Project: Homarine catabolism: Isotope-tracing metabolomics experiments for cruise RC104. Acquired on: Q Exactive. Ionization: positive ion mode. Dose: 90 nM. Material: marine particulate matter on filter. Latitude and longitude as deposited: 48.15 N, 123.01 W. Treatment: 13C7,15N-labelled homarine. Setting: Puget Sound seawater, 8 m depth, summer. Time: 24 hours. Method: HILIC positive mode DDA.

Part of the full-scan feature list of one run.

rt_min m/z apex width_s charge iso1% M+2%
7.48 73.5324 7.0e3 12 - - -
7.48 283.9024 6.9e3 20 - - -
7.50 117.0548 9.3e3 13 - - -
7.50 87.0558 8.5e3 72 - - -
7.50 164.9812 8.4e3 61 - - -
7.50 83.2571 8.1e3 29 - - -
7.50 83.0748 8.1e3 51 - - -
7.50 131.1624 8.1e3 42 - - -
7.50 87.1002 7.5e3 15 - - -
7.50 108.0684 7.4e3 61 - - -
7.52 113.0477 4.1e4 20 - - -
7.52 116.0578 3.6e4 20 - - -
7.52 162.9843 1.4e4 62 - - -
7.52 115.0544 1.2e4 22 - - -
7.52 175.1076 9.3e3 16 - - -
7.52 170.1174 8.5e3 24 - - -
7.54 162.1123 4.5e4 29 - - -
7.54 209.0518 9.2e3 48 - - -
7.54 237.1959 8.4e3 40 - - -
7.54 208.1807 7.9e3 8 - - -
7.54 222.1121 7.0e3 13 - - -
7.54 156.1018 6.7e3 15 - - -
7.56 193.1546 2.3e4 26 - - -
7.59 192.1228 1.9e4 21 - - -
7.59 157.1698 1.7e4 57 - - -
7.59 162.0759 1.2e4 15 - - -
7.59 257.1492 1.1e4 17 - - -
7.61 356.1910 1.4e4 17 - - -
7.61 166.0497 1.2e4 29 - - -
7.61 213.0942 1.1e4 20 - - -
7.61 168.0687 9.3e3 51 - - -
7.61 175.1157 7.5e3 10 - - -
7.63 229.9942 1.4e4 14 - - -
7.63 167.0468 1.4e4 10 - - -
7.63 247.0058 1.1e4 10 - - -
7.63 153.0505 1.0e4 23 - - -
7.63 71.0691 6.9e3 9 - - -
7.65 194.0457 2.0e4 14 - - -
7.65 163.0327 1.5e4 52 - - -
7.65 151.0351 1.5e4 21 - - -
7.65 184.1331 1.0e4 24 - - -
7.65 179.0636 8.0e3 13 - - -
7.65 268.1540 7.7e3 16 - - -
7.67 158.1175 9.2e3 35 - - -
7.67 128.0707 8.5e3 31 - - -
7.67 186.1851 7.1e3 17 - - -
7.69 84.0579 4.0e4 29 - - -
7.69 137.1153 3.8e4 203 - - -
7.69 130.0499 2.7e4 13 - - -
7.69 231.0282 1.9e4 21 - - -
7.69 211.9962 7.8e3 10 - - -
7.72 250.0506 3.6e4 61 - - -
7.72 187.1440 1.6e4 10 - - -
7.72 143.0106 1.4e4 14 - - -
7.72 158.1539 1.1e4 12 - - -
7.72 396.3939 8.5e3 16 - - -
7.74 190.0895 3.3e4 20 - - -
7.74 95.0495 1.5e4 9 - - -
7.74 197.0082 1.1e4 24 - - -
7.76 116.1072 2.1e4 8 - - -
7.76 107.0607 1.7e4 33 - - -
7.78 122.0064 4.0e4 65 - - -
7.78 189.1233 2.3e4 16 - - -
7.78 260.1505 2.2e4 25 - - -
7.78 318.1118 2.0e4 6 - - -
7.78 329.2794 1.8e4 96 - - -
7.78 216.0935 1.0e4 32 - - -
7.80 118.1054 3.8e4 22 - - -
7.80 148.0425 2.9e4 15 - - -
7.80 118.0517 2.9e4 17 - - -
7.80 60.0580 2.5e4 19 - - -
7.80 100.0793 2.2e4 8 - - -
7.80 187.1076 1.7e4 11 - - -
7.80 212.0326 1.3e4 82 - - -
7.80 107.0705 1.2e4 18 - - -
7.82 215.0891 2.2e4 22 - - -
7.82 88.1126 1.2e4 16 - - -
7.84 102.0552 2.7e4 22 - - -
7.84 191.1024 1.7e4 45 - - -
7.87 61.0403 3.2e4 29 - - -
7.87 191.1106 2.4e4 81 - - -
7.87 100.0396 2.0e4 97 - - -
7.89 121.0938 3.6e4 19 - - -
7.89 120.9725 1.7e4 8 - - -
7.89 213.0945 1.7e4 22 - - -
7.91 60.0451 4.3e4 28 - - -
7.91 275.0907 2.4e4 37 - - -
7.91 186.0382 2.3e4 8 - - -
7.93 84.0579 3.6e4 10 - - -
7.95 94.5459 4.1e4 33 - - -
7.95 118.0286 3.2e4 14 - - -
7.95 158.1650 2.9e4 181 - - -
7.95 100.0793 2.1e4 19 - - -
7.95 82.0531 2.0e4 12 - - -
7.97 164.0565 4.3e4 20 - - -
7.97 118.0701 3.7e4 12 - - -
7.97 211.1076 2.3e4 69 - - -
7.97 118.1443 2.1e4 10 - - -
7.97 520.3546 1.9e4 22 - - -
7.99 155.0538 3.2e4 13 - - -
7.99 301.9850 2.6e4 21 - - -
7.99 117.9962 2.0e4 12 - - -
7.99 186.0385 1.9e4 10 - - -
7.99 133.0719 1.9e4 12 - - -
7.99 153.0536 1.7e4 10 - - -
7.99 198.1236 9.6e3 10 - - -
8.01 96.0448 1.8e4 26 - - -
8.01 74.0606 1.5e4 130 - - -
8.01 216.0945 1.4e4 20 - - -
8.01 384.3579 1.2e4 46 - - -
8.04 84.0579 3.5e4 8 - - -
8.04 290.0856 2.6e4 23 - - -
8.04 125.0710 1.6e4 71 - - -
8.04 226.9362 9.6e3 14 - - -
8.06 256.1289 2.2e4 17 - - -
8.06 163.0327 2.2e4 23 - - -
8.06 60.0581 1.8e4 15 - - -
8.06 306.0595 1.5e4 5 - - -
8.06 151.0351 1.5e4 36 - - -
8.06 192.1746 1.2e4 68 - - -
8.06 256.0585 8.1e3 14 - - -
8.08 207.0589 1.9e4 14 - - -
8.08 131.1179 1.4e4 53 - - -
8.08 193.0203 1.3e4 21 - - -
8.08 202.9214 1.0e4 15 - - -
8.11 231.1337 3.3e4 22 - - -
8.11 137.9838 2.3e4 41 - - -
8.11 78.9562 2.2e4 33 - - -
8.11 141.1133 1.6e4 37 - - -
8.11 202.9178 1.4e4 14 - - -
8.11 148.0426 9.2e3 20 - - -
8.11 172.1806 8.0e3 11 - - -
8.11 232.9630 7.4e3 10 - - -
8.11 300.9764 7.4e3 7 - - -
8.13 186.9438 4.6e4 52 - - -
8.13 138.0428 3.2e4 15 - - -
8.13 181.0307 2.2e4 29 - - -
8.13 206.0965 2.2e4 14 - - -
8.13 290.2685 1.6e4 13 - - -
8.13 119.0603 1.4e4 18 - - -
8.13 243.2065 1.2e4 107 - - -
8.13 110.0352 8.1e3 8 - - -
8.15 120.9722 3.7e4 23 - - -
8.15 307.0435 3.0e4 17 - - -
8.15 140.0494 1.7e4 12 - - -
8.15 286.2120 1.5e4 30 - - -
8.15 140.0432 1.2e4 12 - - -
8.15 147.9836 1.0e4 14 - - -
8.15 356.1910 1.0e4 48 - - -
8.15 182.0480 7.9e3 20 - - -
8.15 141.0464 7.4e3 8 - - -
8.17 206.0249 1.4e4 14 - - -
8.17 222.1123 1.2e4 12 - - -
8.17 126.0775 1.1e4 44 - - -
8.17 142.1226 9.2e3 49 - - -
8.17 219.9889 9.1e3 15 - - -
8.17 113.0712 7.3e3 44 - - -
8.17 165.0632 7.2e3 12 - - -
8.20 144.1019 4.3e4 6 - - -
8.20 195.1228 2.1e4 10 - - -
8.20 209.0518 2.0e4 11 - - -
8.20 158.9860 1.6e4 17 - - -
8.20 336.3256 1.3e4 17 - - -
8.20 95.0494 1.2e4 6 - - -
8.20 148.0392 1.1e4 48 - - -
8.20 104.1073 1.0e4 18 - - -
8.20 109.0763 1.0e4 15 - - -
8.20 132.0557 7.1e3 10 - - -
8.22 219.1419 1.3e4 21 - - -
8.22 161.9987 9.6e3 17 - - -
8.22 165.1385 9.0e3 29 - - -
8.22 195.9743 6.7e3 11 - - -
8.25 213.0935 1.2e4 51 - - -
8.25 312.9999 7.6e3 11 - - -
8.27 185.0770 9.8e3 18 - - -
8.27 123.0071 7.8e3 10 - - -
8.29 205.0970 4.5e4 24 - - -
8.29 188.0705 2.8e4 26 - - -
8.29 159.0916 1.7e4 29 - - -
8.29 133.0635 1.4e4 36 - - -
8.29 134.0964 1.1e4 112 - - -
8.29 182.1174 7.1e3 57 - - -
8.29 182.0314 6.9e3 14 - - -
8.31 165.9238 2.0e4 13 - - -
8.31 198.1276 1.7e4 68 - - -
8.31 206.1208 1.4e4 19 - - -
8.31 167.9217 1.4e4 33 - - -
8.31 196.0802 9.0e3 89 - - -
8.31 201.0248 7.2e3 17 - - -
8.31 245.1494 6.8e3 13 - - -
8.31 189.1233 6.8e3 7 - - -
8.34 149.9710 2.2e4 13 - - -
8.34 147.9731 2.1e4 48 - - -
8.34 256.1652 1.4e4 96 - - -
8.34 95.0859 9.9e3 95 - - -
8.34 142.8691 9.7e3 59 - - -
8.34 140.8711 9.1e3 59 - - -
8.36 126.8953 4.5e4 61 - - -
8.36 93.0577 9.3e3 18 - - -
8.39 84.0579 3.4e4 41 - - -
